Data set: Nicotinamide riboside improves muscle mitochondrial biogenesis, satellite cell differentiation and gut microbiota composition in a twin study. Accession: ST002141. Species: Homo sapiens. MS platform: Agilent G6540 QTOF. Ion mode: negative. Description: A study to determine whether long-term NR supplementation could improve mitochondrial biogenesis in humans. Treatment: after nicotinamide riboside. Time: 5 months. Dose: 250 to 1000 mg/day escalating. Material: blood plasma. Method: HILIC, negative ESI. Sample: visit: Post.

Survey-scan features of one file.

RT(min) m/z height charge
8.01 797.003 9.0e2 -
8.02 616.999 1.0e3 -
8.02 360.991 9.8e2 -
8.02 556.998 9.6e2 -
8.02 300.994 9.3e2 -
8.02 336.992 9.0e2 -
8.02 498.994 8.8e2 -
8.02 424.987 8.5e2 -
8.02 516.992 8.0e2 -
8.03 368.989 9.1e2 -
8.04 486.998 1.1e3 -
8.04 324.992 9.5e2 -
8.04 418.992 9.4e2 -
8.05 422.996 9.4e2 -
8.06 440.996 9.2e2 -
8.06 452.996 9.0e2 -
8.06 294.987 8.6e2 -
8.06 464.999 8.5e2 -
8.06 466.990 8.4e2 -
8.07 823.007 8.3e2 -
8.07 548.998 8.2e2 -
8.10 268.985 1.0e3 -
8.11 538.829 1.3e3 -
8.11 564.828 1.1e3 -
8.12 134.865 9.9e2 -
8.12 668.785 8.3e2 -
8.15 372.901 9.3e2 -
8.15 356.998 8.6e2 -
8.18 350.993 8.4e2 -
8.20 356.992 8.2e2 -
8.21 456.998 8.1e2 -
8.22 500.992 8.7e2 -
8.24 418.989 8.8e2 -
8.26 490.991 8.5e2 -
8.26 544.995 8.3e2 -
8.26 432.994 8.3e2 -
8.28 162.839 9.3e2 -
8.28 504.999 8.2e2 -
8.31 567.003 8.3e2 -
8.31 468.994 8.1e2 -
8.33 268.986 9.9e2 -
8.33 391.001 9.7e2 -
8.35 423.005 9.6e2 -
8.35 683.000 9.2e2 -
8.35 532.997 8.8e2 -
8.37 464.995 8.5e2 -
8.37 450.994 8.0e2 -
8.38 418.996 9.4e2 -
8.39 344.988 9.5e2 -
8.40 648.998 9.3e2 -
8.43 534.996 8.0e2 -
8.44 250.995 8.6e2 -
8.45 350.994 1.3e3 -
8.45 497.002 8.1e2 -
8.46 244.987 1.1e3 -
8.47 488.998 8.9e2 -
8.47 402.997 8.4e2 -
8.47 652.996 8.2e2 -
8.49 600.998 8.3e2 -
8.50 507.003 8.3e2 -
8.51 356.994 1.1e3 -
8.51 314.993 9.6e2 -
8.52 324.993 9.5e2 -
8.52 318.985 9.3e2 -
8.52 505.000 8.6e2 -
8.52 452.996 8.6e2 -
8.53 244.986 1.0e3 -
8.54 294.984 1.1e3 -
8.54 340.998 9.6e2 -
8.54 400.990 8.5e2 -
8.56 701.008 8.2e2 -
8.57 508.993 8.8e2 -
8.58 434.996 9.6e2 -
8.58 454.999 9.2e2 -
8.58 615.000 8.3e2 -
8.58 324.991 8.1e2 -
8.59 456.993 8.5e2 -
8.59 639.000 8.4e2 -
8.60 637.002 9.1e2 -
8.60 610.999 8.0e2 -
8.63 418.990 1.1e3 -
8.66 440.997 9.5e2 -
8.66 470.989 8.3e2 -
8.68 648.996 8.2e2 -
8.70 510.999 9.9e2 -
8.71 326.991 1.2e3 -
8.71 438.996 8.8e2 -
8.71 472.997 8.6e2 -
8.71 236.982 8.4e2 -
8.74 314.993 1.0e3 -
8.74 306.996 9.2e2 -
8.74 368.990 8.5e2 -
8.75 532.990 8.5e2 -
8.75 492.995 8.2e2 -
8.75 417.001 8.1e2 -
8.76 218.988 1.2e3 -
8.77 504.995 9.8e2 -
8.77 549.001 9.0e2 -
8.78 584.997 8.2e2 -
8.80 350.995 9.0e2 -
8.80 318.987 8.4e2 -
8.81 226.994 8.7e2 -
8.81 316.992 8.3e2 -
8.82 396.994 8.5e2 -
8.82 440.997 8.0e2 -
8.83 268.988 1.1e3 -
8.85 458.992 9.2e2 -
8.85 336.991 8.4e2 -
8.86 400.992 9.8e2 -
8.86 388.998 8.8e2 -
8.86 418.996 8.5e2 -
8.87 516.998 9.1e2 -
8.88 566.993 8.7e2 -
8.89 556.998 8.1e2 -
8.93 408.993 1.0e3 -
8.93 474.993 8.1e2 -
8.94 374.992 1.1e3 -
8.97 416.998 9.1e2 -
8.97 605.001 8.8e2 -
9.00 358.996 1.0e3 -
9.00 350.990 8.9e2 -
9.00 372.998 8.4e2 -
9.01 468.996 9.8e2 -
9.01 289.000 8.3e2 -
9.02 324.994 9.7e2 -
9.02 300.993 9.7e2 -
9.02 547.001 9.0e2 -
9.03 322.996 9.1e2 -
9.03 448.991 8.9e2 -
9.04 480.995 9.3e2 -
9.05 564.995 9.2e2 -
9.05 567.006 9.1e2 -
9.07 244.989 1.0e3 -
9.07 504.999 9.2e2 -
9.08 389.003 8.6e2 -
9.09 454.996 1.0e3 -
9.11 382.991 8.2e2 -
9.12 392.988 9.8e2 -
9.12 262.994 8.3e2 -
9.13 423.002 9.7e2 -
9.15 350.996 8.5e2 -
9.17 440.991 9.3e2 -
9.17 356.991 8.9e2 -
9.17 458.993 8.6e2 -
9.17 320.998 8.3e2 -
9.18 547.005 9.3e2 -
9.18 294.987 9.3e2 -
9.18 434.997 9.1e2 -
9.18 416.993 8.7e2 -
9.18 244.986 8.5e2 -
9.18 370.994 8.4e2 -
9.19 537.003 8.5e2 -
9.19 456.990 8.1e2 -
9.20 432.996 9.5e2 -
9.21 450.991 1.0e3 -
9.21 478.997 8.6e2 -
9.23 426.990 8.5e2 -
9.24 350.990 9.5e2 -
9.24 571.001 8.7e2 -
9.25 390.999 1.1e3 -
9.25 368.991 8.9e2 -
9.25 306.999 8.8e2 -
9.25 587.007 8.4e2 -
9.26 440.997 8.7e2 -
9.27 400.994 9.0e2 -
9.27 356.997 8.8e2 -
9.27 454.997 8.5e2 -
9.28 472.996 8.7e2 -
9.29 500.994 9.5e2 -
9.30 508.996 9.6e2 -
9.30 300.993 8.6e2 -
9.30 446.996 8.3e2 -
9.32 556.993 8.5e2 -
9.32 450.992 8.1e2 -
9.35 424.990 8.1e2 -
9.36 258.999 8.8e2 -
9.37 390.997 1.0e3 -
9.37 382.997 8.8e2 -
9.37 338.989 8.5e2 -
9.37 587.001 8.0e2 -
9.39 418.995 8.7e2 -
9.39 548.999 8.6e2 -
9.40 547.000 8.6e2 -
9.41 581.003 9.3e2 -
9.44 499.000 1.0e3 -
9.44 454.997 9.6e2 -
9.45 294.986 9.6e2 -
9.45 334.994 8.8e2 -
9.46 458.988 9.9e2 -
9.46 388.994 9.5e2 -
9.47 318.986 1.1e3 -
9.47 524.994 8.2e2 -
9.47 306.994 8.2e2 -
9.50 340.999 1.0e3 -
9.50 522.997 8.5e2 -
9.51 296.996 9.4e2 -
9.51 530.998 8.2e2 -
9.52 334.998 1.0e3 -
9.52 441.000 9.7e2 -
9.52 532.997 9.1e2 -
9.53 358.998 1.2e3 -
9.53 314.990 1.1e3 -
9.53 420.996 8.5e2 -
9.54 336.992 1.1e3 -
9.54 370.993 8.5e2 -
9.54 648.999 8.4e2 -
9.54 506.993 8.0e2 -
9.55 376.986 8.2e2 -
9.58 470.993 9.6e2 -
9.58 426.985 8.1e2 -
9.58 450.994 8.1e2 -
9.59 468.996 9.0e2 -
9.59 322.995 8.3e2 -
9.60 396.994 9.9e2 -
9.60 354.997 8.8e2 -
9.61 462.991 8.8e2 -
9.61 390.999 8.7e2 -
9.62 466.997 8.7e2 -
9.62 536.999 8.2e2 -
9.62 660.999 8.1e2 -
9.66 440.995 1.0e3 -
9.66 486.998 8.3e2 -
9.67 300.991 9.6e2 -
9.67 837.002 8.7e2 -
9.67 334.990 8.1e2 -
9.67 631.010 8.0e2 -
9.69 436.992 8.1e2 -
9.72 318.984 1.1e3 -
9.72 468.992 9.7e2 -
9.73 637.000 8.4e2 -
9.73 482.992 8.2e2 -
9.74 294.988 9.4e2 -
9.74 616.996 8.7e2 -
9.74 470.996 8.6e2 -
9.74 438.996 8.2e2 -
9.76 356.993 1.1e3 -
9.77 230.988 8.7e2 -
9.77 307.002 8.5e2 -
9.77 474.999 8.1e2 -
9.78 356.998 1.2e3 -
9.79 733.000 8.7e2 -
9.79 588.997 8.3e2 -
9.80 412.994 8.0e2 -
9.81 406.995 8.6e2 -
9.81 534.999 8.2e2 -
9.82 374.991 1.1e3 -
9.82 490.994 9.9e2 -
9.83 485.003 8.2e2 -
9.84 418.996 8.7e2 -
9.85 368.991 1.0e3 -
9.86 585.003 8.4e2 -
9.87 322.997 9.1e2 -
9.88 406.989 8.5e2 -
9.89 458.993 9.0e2 -
9.89 583.000 8.3e2 -
9.90 408.994 1.0e3 -
9.90 376.991 9.1e2 -
9.90 570.996 8.4e2 -
9.90 296.997 8.1e2 -
9.91 472.996 9.5e2 -
9.91 586.999 9.3e2 -
9.91 502.998 8.3e2 -
9.93 350.992 1.1e3 -
9.93 384.998 8.2e2 -
9.94 434.998 9.4e2 -
9.95 119.036 1.1e3 -
9.95 342.983 9.2e2 -
9.95 228.992 8.2e2 -
9.96 515.000 8.9e2 -
9.96 505.000 8.8e2 -
9.97 528.994 8.6e2 -
9.97 469.002 8.2e2 -
9.99 290.997 8.1e2 -
10.00 462.998 9.7e2 -
10.00 651.003 8.3e2 -
10.01 318.989 1.0e3 -
10.02 386.989 9.4e2 -
10.02 384.994 8.8e2 -
10.02 482.998 8.3e2 -
10.02 274.994 8.1e2 -
10.02 478.993 8.1e2 -
10.03 390.999 9.6e2 -
10.03 342.996 8.7e2 -
10.04 473.002 8.5e2 -
10.05 324.995 1.3e3 -
10.05 331.000 8.1e2 -
10.06 418.993 8.5e2 -
10.07 226.995 1.0e3 -
10.07 456.995 8.8e2 -
10.07 416.994 8.3e2 -
10.08 441.000 8.9e2 -
10.08 584.999 8.6e2 -
10.09 322.993 8.4e2 -
10.10 294.984 8.4e2 -
10.10 92.007 8.1e2 -
10.11 314.990 9.0e2 -
10.11 579.001 8.8e2 -
10.12 502.992 8.7e2 -
10.12 687.006 8.0e2 -
10.13 318.988 8.2e2 -
10.14 336.994 9.4e2 -
10.14 595.001 8.4e2 -
10.15 646.998 8.6e2 -
10.16 536.999 9.5e2 -
10.16 488.995 9.1e2 -
10.16 606.997 8.7e2 -
10.17 420.996 8.5e2 -
10.20 548.997 9.9e2 -
10.20 250.996 8.5e2 -
10.21 512.999 8.0e2 -
10.23 336.990 8.2e2 -
10.24 444.988 9.1e2 -
10.24 594.991 8.4e2 -
10.24 510.994 8.1e2 -
10.25 296.996 1.0e3 -
10.25 504.999 8.6e2 -
10.27 450.990 1.1e3 -
10.27 418.994 9.2e2 -
10.27 482.992 8.5e2 -
10.30 294.982 9.6e2 -
10.30 350.993 9.4e2 -
10.32 300.992 8.8e2 -
10.32 453.000 8.7e2 -
10.32 651.002 8.4e2 -
10.32 276.992 8.2e2 -
10.32 344.982 8.1e2 -
10.35 386.989 8.7e2 -
10.35 466.993 8.5e2 -
10.36 408.992 1.0e3 -
10.36 252.993 9.5e2 -
10.36 502.997 8.9e2 -
10.36 259.000 8.6e2 -
10.36 550.998 8.4e2 -
10.37 344.988 8.9e2 -
10.37 458.989 8.5e2 -
10.38 374.992 1.0e3 -
10.38 400.991 9.7e2 -
10.38 318.991 8.1e2 -
10.40 268.986 9.4e2 -
10.40 340.998 9.4e2 -
10.41 326.992 1.1e3 -
10.43 390.997 9.1e2 -
10.44 585.003 8.8e2 -
10.44 307.001 8.2e2 -
10.45 498.996 8.7e2 -
10.46 392.985 8.5e2 -
10.49 324.992 8.8e2 -
10.49 334.993 8.7e2 -
10.49 504.995 8.4e2 -
10.50 368.993 8.7e2 -
10.50 434.996 8.5e2 -
10.51 497.003 8.1e2 -
10.52 374.986 8.7e2 -
10.52 180.988 8.6e2 -
10.52 308.995 8.0e2 -
10.53 382.995 9.5e2 -
10.53 690.992 8.3e2 -
10.54 314.990 8.9e2 -
10.54 644.997 8.4e2 -
10.54 490.993 8.4e2 -
10.54 414.998 8.3e2 -
10.54 449.003 8.1e2 -
10.55 102.976 1.2e3 -
10.55 318.983 8.7e2 -
10.56 180.973 1.2e3 -
10.56 484.996 8.5e2 -
10.57 422.996 9.3e2 -
10.58 350.995 1.0e3 -
10.59 324.995 9.5e2 -
10.60 268.988 1.1e3 -
10.60 242.990 8.1e2 -
10.60 597.002 8.1e2 -
10.61 615.003 9.6e2 -
10.61 346.996 9.2e2 -
10.62 294.985 1.3e3 -
10.62 602.997 1.0e3 -
10.62 344.985 8.4e2 -
10.63 356.993 1.0e3 -
10.63 338.991 9.8e2 -
10.63 400.994 9.4e2 -
10.63 522.996 9.0e2 -
10.64 482.992 9.4e2 -
10.64 569.000 8.1e2 -
10.65 300.993 8.5e2 -
10.65 318.984 8.3e2 -
10.70 408.990 8.4e2 -
10.72 352.990 8.1e2 -
10.73 370.997 1.2e3 -
10.76 262.993 8.9e2 -
10.77 462.996 8.9e2 -
10.78 664.990 9.2e2 -
10.78 385.000 8.5e2 -
10.81 436.999 1.0e3 -
10.81 581.001 9.4e2 -
10.81 708.995 8.0e2 -
10.83 306.996 9.0e2 -
10.84 318.989 9.4e2 -
10.85 454.992 9.0e2 -
10.85 544.999 8.3e2 -
10.86 426.986 9.3e2 -
